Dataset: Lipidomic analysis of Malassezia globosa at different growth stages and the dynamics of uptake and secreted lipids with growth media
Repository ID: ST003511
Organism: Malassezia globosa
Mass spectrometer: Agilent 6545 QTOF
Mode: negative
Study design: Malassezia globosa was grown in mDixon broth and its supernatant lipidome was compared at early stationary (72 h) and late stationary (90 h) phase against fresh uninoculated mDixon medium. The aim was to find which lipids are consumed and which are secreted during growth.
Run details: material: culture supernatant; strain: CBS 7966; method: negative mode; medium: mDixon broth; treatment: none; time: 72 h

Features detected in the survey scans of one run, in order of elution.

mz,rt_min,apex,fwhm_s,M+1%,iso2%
160.009,14.83,1.2e3,16,-,-
105.017,14.85,1.4e3,6,-,-
231.012,14.85,1.1e3,3,-,-
128.998,14.86,1.2e3,9,-,-
148.008,14.87,1.2e3,3,-,-
185.010,14.87,9.7e2,11,-,-
190.019,14.88,1.7e3,3,-,-
247.027,14.89,1.0e3,4,-,-
255.234,14.91,1.2e3,5,-,-
129.002,14.92,1.1e3,5,-,-
142.925,14.92,9.8e2,3,-,-
193.011,14.92,9.8e2,6,-,-
957.969,14.95,1.1e3,5,-,-
128.998,14.95,1.5e3,1,-,-
128.002,14.95,9.9e2,9,-,-
219.049,14.96,1.4e3,6,-,-
172.830,14.96,1.2e3,2,-,-
112.007,14.97,1.9e3,3,-,-
129.002,14.97,1.2e3,4,-,-
746.615,14.97,1.0e3,11,-,-
219.028,14.98,1.4e3,4,-,-
335.013,14.98,1.0e3,5,-,-
128.998,15.01,1.3e3,2,-,-
123.902,15.01,1.3e3,4,-,-
245.030,15.03,1.0e3,13,-,-
234.027,15.06,1.6e3,2,-,-
182.988,15.06,1.4e3,3,-,-
529.322,15.06,9.6e2,20,-,-
207.011,15.07,1.6e3,9,-,-
218.014,15.07,9.8e2,3,-,-
490.318,15.08,1.0e3,15,44,-
159.022,15.08,1.1e3,4,-,-
275.020,15.09,1.0e3,14,-,-
699.470,15.09,9.3e2,5,-,-
230.014,15.10,1.4e3,5,-,-
218.031,15.10,1.4e3,11,-,-
293.179,15.11,1.9e3,13,-,-
158.026,15.11,9.5e2,6,-,-
161.024,15.11,9.2e2,3,-,-
429.298,15.11,9.9e2,4,-,-
277.016,15.11,9.8e2,4,-,-
132.867,15.12,1.5e3,4,-,-
989.234,15.12,1.2e3,4,85,84
160.010,15.12,1.0e3,12,-,-
729.618,15.12,1.3e3,9,-,-
139.007,15.12,1.3e3,14,-,-
239.060,15.12,1.0e3,14,-,-
312.172,15.13,1.0e3,2,-,-
502.324,15.13,9.5e2,20,-,-
607.460,15.13,9.5e2,8,-,-
415.321,15.13,1.3e3,4,-,-
234.024,15.13,1.2e3,2,-,-
218.014,15.13,1.0e3,4,-,-
337.206,15.14,1.0e3,9,-,-
186.007,15.15,2.4e3,13,-,-
155.017,15.15,1.1e3,5,-,-
113.003,15.15,2.2e3,4,-,-
503.321,15.15,1.2e3,5,-,-
219.011,15.15,1.1e3,7,-,-
162.007,15.15,1.1e3,7,-,-
216.015,15.15,1.1e3,5,-,-
161.004,15.16,1.6e3,8,-,-
443.351,15.16,1.1e3,8,-,-
1027.868,15.16,1.1e3,7,62,-
231.014,15.16,1.0e3,16,-,-
118.996,15.16,1.5e3,4,-,-
416.326,15.17,1.0e3,17,-,-
730.621,15.17,9.2e2,7,-,-
311.170,15.17,2.0e3,16,-,-
173.010,15.17,1.1e3,10,-,-
1175.779,15.17,1.0e3,7,-,-
112.007,15.18,2.2e3,2,-,-
145.049,15.18,1.1e3,4,-,-
247.024,15.18,1.7e3,7,-,-
219.029,15.18,1.7e3,6,-,-
129.001,15.18,1.5e3,7,-,-
746.615,15.18,1.4e3,10,47,-
163.004,15.18,1.1e3,6,-,-
102.005,15.19,9.8e2,9,-,-
529.322,15.20,1.2e3,7,-,-
185.010,15.20,9.7e2,3,-,-
207.009,15.20,1.5e3,5,-,-
128.999,15.21,1.8e3,5,-,-
217.035,15.21,1.3e3,4,-,-
276.019,15.21,9.5e2,5,-,-
142.925,15.22,1.0e3,6,-,-
561.491,15.22,9.9e2,9,-,-
429.303,15.22,1.2e3,12,-,-
202.999,15.22,1.0e3,2,-,-
109.041,15.23,1.2e3,2,-,-
462.313,15.23,9.2e2,12,-,-
149.004,15.25,2.0e3,2,-,-
284.269,15.25,1.1e3,4,-,-
189.022,15.26,9.8e2,9,-,-
233.029,15.26,1.0e3,6,-,-
132.013,15.27,2.0e3,16,-,-
982.990,15.28,2.4e3,10,-,-
190.019,15.28,1.8e3,11,-,-
148.008,15.28,1.3e3,6,-,-
262.039,15.30,9.6e2,3,-,-
255.234,15.33,9.6e2,9,-,-
116.026,15.34,1.1e3,7,-,-
234.026,15.37,1.5e3,4,-,-
136.862,15.38,1.1e3,6,-,-
163.003,15.39,1.2e3,5,-,-
202.002,15.39,1.1e3,2,-,-
176.020,15.40,1.2e3,3,-,-
230.014,15.40,1.2e3,6,-,-
532.320,15.42,1.2e3,22,-,-
139.008,15.42,1.2e3,3,-,-
132.013,15.42,2.1e3,15,-,-
160.010,15.43,1.0e3,7,-,-
502.325,15.43,1.1e3,6,-,-
129.000,15.44,1.5e3,12,-,-
132.867,15.47,1.5e3,9,-,-
182.988,15.47,1.2e3,11,-,-
159.021,15.48,1.3e3,12,-,-
192.015,15.49,1.2e3,6,-,-
177.002,15.49,1.3e3,14,-,-
275.020,15.51,1.2e3,8,-,-
220.012,15.52,9.6e2,3,-,-
173.010,15.53,1.2e3,3,-,-
231.013,15.54,1.2e3,27,-,-
428.307,15.54,9.5e2,6,-,-
221.025,15.54,9.5e2,10,-,-
235.023,15.55,1.3e3,4,-,-
200.059,15.57,1.1e3,4,-,-
245.029,15.59,1.1e3,10,-,-
263.035,15.61,1.1e3,6,-,-
429.287,15.62,1.0e3,3,-,-
246.026,15.62,1.7e3,2,-,-
255.234,15.63,9.5e2,28,-,-
146.012,15.63,2.1e3,4,-,-
175.873,15.64,1.0e3,5,-,-
239.060,15.67,1.6e3,5,-,-
165.041,15.68,1.3e3,3,-,-
1241.283,15.68,9.2e2,3,109,-
223.028,15.68,1.6e3,3,-,-
142.924,15.68,1.5e3,1,-,-
429.303,15.69,1.1e3,18,-,-
415.322,15.71,9.5e2,31,-,-
219.050,15.72,1.7e3,2,-,-
220.027,15.72,1.1e3,8,-,-
202.002,15.73,1.0e3,5,-,-
158.036,15.73,9.7e2,3,-,-
134.894,15.73,9.5e2,3,-,-
102.005,15.74,1.0e3,7,-,-
116.928,15.74,1.2e3,13,-,-
505.319,15.74,1.0e3,8,-,-
159.022,15.75,1.1e3,17,-,-
1027.869,15.75,1.0e3,11,-,-
221.009,15.76,9.3e2,26,-,-
186.957,15.77,1.1e3,16,-,-
1153.267,15.77,1.3e3,6,91,95
176.006,15.78,1.1e3,4,-,-
112.007,15.79,1.5e3,5,-,-
246.065,15.79,1.2e3,3,-,-
160.010,15.79,9.8e2,16,-,-
177.017,15.80,1.3e3,4,-,-
145.049,15.80,1.0e3,9,-,-
158.977,15.83,9.3e2,3,-,-
129.003,15.84,1.0e3,6,-,-
657.395,15.85,1.7e3,7,-,-
247.023,15.85,1.1e3,3,-,-
201.056,15.85,9.6e2,10,-,-
128.999,15.85,1.4e3,11,-,-
189.021,15.89,1.1e3,5,-,-
1109.280,15.89,9.3e2,6,-,-
230.014,15.89,1.4e3,1,-,-
658.398,15.90,1.2e3,8,-,-
1107.277,15.90,1.3e3,4,78,56
158.025,15.90,9.2e2,9,-,-
176.006,15.92,1.1e3,4,-,-
293.179,15.92,2.1e3,2,-,-
415.322,15.94,9.4e2,10,-,-
128.001,15.95,1.2e3,3,-,-
223.028,15.95,1.0e3,4,-,-
136.863,15.95,9.6e2,7,-,-
462.312,15.96,1.1e3,4,-,-
139.007,15.97,1.3e3,2,-,-
490.318,15.98,1.0e3,5,-,-
246.027,16.00,1.6e3,5,-,-
175.873,16.00,1.1e3,2,-,-
128.998,16.02,1.5e3,5,-,-
176.020,16.02,1.1e3,7,-,-
105.017,16.02,1.5e3,5,-,-
102.005,16.05,1.3e3,2,-,-
116.928,16.05,1.2e3,4,-,-
134.865,16.06,1.5e3,3,-,-
107.025,16.07,9.9e2,9,-,-
168.835,16.08,1.4e3,2,-,-
230.014,16.08,1.1e3,7,-,-
218.031,16.08,1.3e3,2,-,-
218.053,16.08,1.0e3,6,-,-
128.999,16.09,1.3e3,2,-,-
533.323,16.09,9.5e2,8,-,-
112.007,16.10,1.3e3,3,-,-
609.560,16.10,1.2e3,5,-,-
129.021,16.12,2.3e3,12,-,-
125.900,16.12,1.1e3,6,-,-
129.003,16.14,1.5e3,3,-,-
220.027,16.14,1.0e3,6,-,-
192.015,16.17,9.4e2,9,-,-
246.026,16.17,1.8e3,5,-,-
128.998,16.18,1.5e3,4,-,-
200.059,16.18,1.3e3,2,-,-
613.521,16.18,9.4e2,6,60,-
639.537,16.19,1.3e3,6,-,-
170.833,16.20,1.5e3,12,-,-
557.368,16.20,9.7e2,5,-,-
659.527,16.20,1.2e3,4,-,-
248.971,16.23,2.1e3,4,-,-
247.025,16.25,1.5e3,45,-,-
128.002,16.25,1.2e3,2,-,-
172.830,16.25,1.4e3,4,-,-
474.313,16.26,1.2e3,5,-,-
219.029,16.28,1.3e3,12,-,-
247.022,16.29,1.0e3,3,-,-
207.010,16.30,1.4e3,10,-,-
128.999,16.33,1.3e3,10,-,-
161.005,16.33,1.2e3,5,-,-
230.014,16.33,9.4e2,11,-,-
176.020,16.33,1.0e3,12,-,-
220.027,16.34,1.3e3,1,-,-
983.992,16.34,9.7e2,7,-,-
504.324,16.35,9.6e2,14,-,-
159.022,16.36,1.2e3,8,-,-
193.012,16.36,1.1e3,5,-,-
557.369,16.37,9.6e2,22,-,-
161.004,16.39,9.7e2,3,-,-
231.013,16.40,1.3e3,6,-,-
156.014,16.41,1.8e3,13,-,-
532.322,16.41,1.3e3,11,-,-
502.325,16.43,9.9e2,12,-,-
201.023,16.44,2.2e3,4,-,-
529.321,16.44,1.8e3,2,-,-
186.957,16.45,1.2e3,5,-,-
109.041,16.45,1.1e3,5,-,-
262.038,16.45,1.1e3,10,-,-
125.899,16.45,9.3e2,2,-,-
119.025,16.47,9.9e2,4,-,-
461.330,16.48,1.2e3,8,-,-
452.296,16.48,1.2e3,10,-,-
219.027,16.49,1.1e3,3,-,-
451.294,16.51,2.4e3,9,-,-
186.007,16.51,1.8e3,10,-,-
530.468,16.51,2.1e3,6,29,-
607.461,16.51,9.6e2,20,53,-
102.005,16.52,9.3e2,7,-,-
445.318,16.53,1.2e3,13,-,-
185.010,16.53,1.1e3,3,-,-
265.149,16.53,1.0e3,6,-,-
418.326,16.53,9.6e2,11,-,-
415.322,16.53,1.6e3,8,-,-
274.022,16.53,1.0e3,6,-,-
128.998,16.54,1.7e3,3,-,-
471.383,16.54,1.4e3,10,-,-
219.029,16.54,1.3e3,5,-,-
326.189,16.54,1.0e3,10,-,-
429.285,16.54,9.7e2,13,-,-
825.629,16.55,1.0e3,12,-,-
1175.778,16.55,1.2e3,10,-,-
725.643,16.55,9.5e2,2,-,-
159.021,16.55,9.2e2,4,-,-
513.329,16.56,1.9e3,8,-,-
746.616,16.56,1.9e3,17,-,-
340.204,16.56,1.0e3,5,-,-
251.018,16.56,1.0e3,6,-,-
593.132,16.56,9.2e2,12,-,-
217.014,16.56,9.4e2,5,-,-
312.173,16.58,9.5e2,12,-,-
139.007,16.59,1.7e3,9,-,-
142.925,16.59,1.2e3,2,-,-
154.985,16.61,9.4e2,8,-,-
104.001,16.61,1.5e3,4,-,-
201.055,16.61,9.9e2,7,-,-
174.024,16.63,1.1e3,2,-,-
134.865,16.63,1.4e3,4,-,-
116.026,16.63,9.6e2,4,-,-
657.516,16.64,2.0e3,6,50,-
192.015,16.64,9.7e2,10,-,-
461.332,16.64,1.0e3,10,-,-
309.175,16.64,9.6e2,10,-,-
726.504,16.65,1.5e3,5,-,-
230.016,16.65,9.2e2,4,-,-
490.320,16.66,1.2e3,27,-,-
727.502,16.66,2.5e3,6,-,-
313.079,16.67,1.8e3,5,-,-
255.234,16.68,1.3e3,5,-,-
218.013,16.68,9.6e2,6,-,-
728.505,16.69,1.2e3,5,-,-
1315.299,16.69,1.1e3,5,107,-
165.041,16.70,1.7e3,6,-,-
262.039,16.70,9.4e2,7,-,-
460.333,16.70,9.2e2,4,-,-
132.868,16.71,1.6e3,5,-,-
223.028,16.72,1.2e3,10,-,-
160.009,16.73,1.1e3,8,-,-
173.009,16.73,9.3e2,11,-,-
109.041,16.73,1.0e3,7,-,-
190.019,16.74,1.6e3,7,-,-
284.269,16.75,1.1e3,7,-,-
118.996,16.75,9.6e2,9,-,-
175.021,16.76,1.4e3,20,-,-
561.328,16.77,1.3e3,1,-,-
501.307,16.77,1.1e3,26,-,-
560.329,16.77,1.0e3,11,-,-
517.322,16.78,2.0e3,77,-,-
262.040,16.79,9.6e2,3,-,-
189.022,16.80,9.5e2,8,-,-
326.188,16.81,9.2e2,7,-,-
429.286,16.81,9.7e2,8,-,-
102.005,16.82,1.3e3,3,-,-
177.001,16.82,1.3e3,13,-,-
532.320,16.84,1.4e3,23,-,-
161.005,16.85,1.3e3,6,-,-
1227.283,16.87,1.3e3,6,117,105
193.013,16.87,9.5e2,7,-,-
148.008,16.89,1.3e3,1,-,-
111.010,16.89,1.1e3,5,-,-
176.020,16.89,9.6e2,11,-,-
231.014,16.89,9.5e2,6,-,-
1230.284,16.90,1.0e3,5,58,-
459.316,16.91,2.1e3,13,-,-
116.928,16.92,1.7e3,3,-,-
284.268,16.92,1.1e3,10,-,-
429.287,16.93,9.6e2,2,-,-
559.330,16.94,1.7e3,7,-,-
461.331,16.94,1.2e3,6,-,-
557.369,16.94,9.6e2,7,-,-
1198.237,16.94,1.0e3,5,86,64
173.010,16.95,1.2e3,10,-,-
428.307,16.95,1.0e3,20,-,-
134.894,16.97,1.2e3,6,-,-
221.025,16.97,1.1e3,3,-,-
533.330,16.99,1.0e3,4,-,-
490.318,16.99,9.7e2,8,-,-
177.016,17.00,1.2e3,4,-,-
182.988,17.01,1.5e3,3,-,-
247.025,17.01,1.5e3,7,-,-
504.323,17.02,1.0e3,14,-,-
231.012,17.02,9.7e2,18,-,-
168.836,17.04,1.2e3,3,-,-
233.030,17.04,1.1e3,5,-,-
474.313,17.05,9.2e2,19,-,-
1182.296,17.05,1.0e3,6,75,-
560.331,17.06,9.7e2,2,-,-
557.336,17.06,9.5e2,7,-,-
219.029,17.08,1.5e3,12,-,-
102.005,17.08,9.6e2,6,-,-
160.011,17.09,1.0e3,4,-,-
107.025,17.09,9.2e2,6,-,-
161.005,17.10,1.1e3,7,-,-
527.450,17.11,9.3e2,6,-,-
139.007,17.12,1.6e3,8,-,-
149.005,17.12,1.7e3,3,-,-
475.305,17.13,9.2e2,3,-,-
134.865,17.14,1.4e3,4,-,-
175.021,17.14,1.3e3,8,-,-
490.317,17.15,1.1e3,10,-,-
474.314,17.15,9.2e2,10,-,-
221.024,17.15,1.4e3,3,-,-
163.003,17.17,1.3e3,4,-,-
233.030,17.17,9.9e2,5,-,-
189.023,17.17,9.2e2,5,-,-
139.007,17.18,1.7e3,7,-,-
558.332,17.19,2.0e3,15,-,-
128.998,17.19,1.5e3,3,-,-
160.008,17.19,1.0e3,5,-,-
503.322,17.19,1.5e3,13,-,-
104.021,17.20,1.1e3,9,-,-
104.001,17.20,1.4e3,8,-,-
234.026,17.20,1.3e3,12,-,-
129.000,17.23,1.6e3,5,-,-
217.036,17.23,9.6e2,18,-,-
219.029,17.24,1.4e3,5,-,-
172.010,17.24,1.2e3,2,-,-
162.008,17.26,1.2e3,2,-,-
221.024,17.26,1.2e3,5,-,-
193.012,17.27,1.1e3,5,-,-
175.874,17.29,1.1e3,3,-,-
490.318,17.29,1.1e3,4,-,-
105.017,17.30,1.4e3,5,-,-
247.022,17.30,9.7e2,3,-,-
173.009,17.31,1.1e3,4,-,-
461.331,17.32,1.2e3,16,-,-
502.323,17.32,9.9e2,5,-,-
246.026,17.32,1.2e3,25,-,-
218.053,17.33,1.0e3,17,-,-
501.308,17.33,9.6e2,10,-,-
172.830,17.34,1.2e3,4,-,-
161.011,17.34,9.3e2,5,-,-
177.002,17.36,1.2e3,15,-,-
176.020,17.36,1.0e3,7,-,-
472.315,17.38,1.3e3,22,-,-
189.022,17.39,9.7e2,19,-,-
490.322,17.40,9.8e2,8,-,-
418.325,17.42,1.1e3,3,-,-
116.026,17.42,1.3e3,2,-,-
177.017,17.42,1.1e3,5,-,-
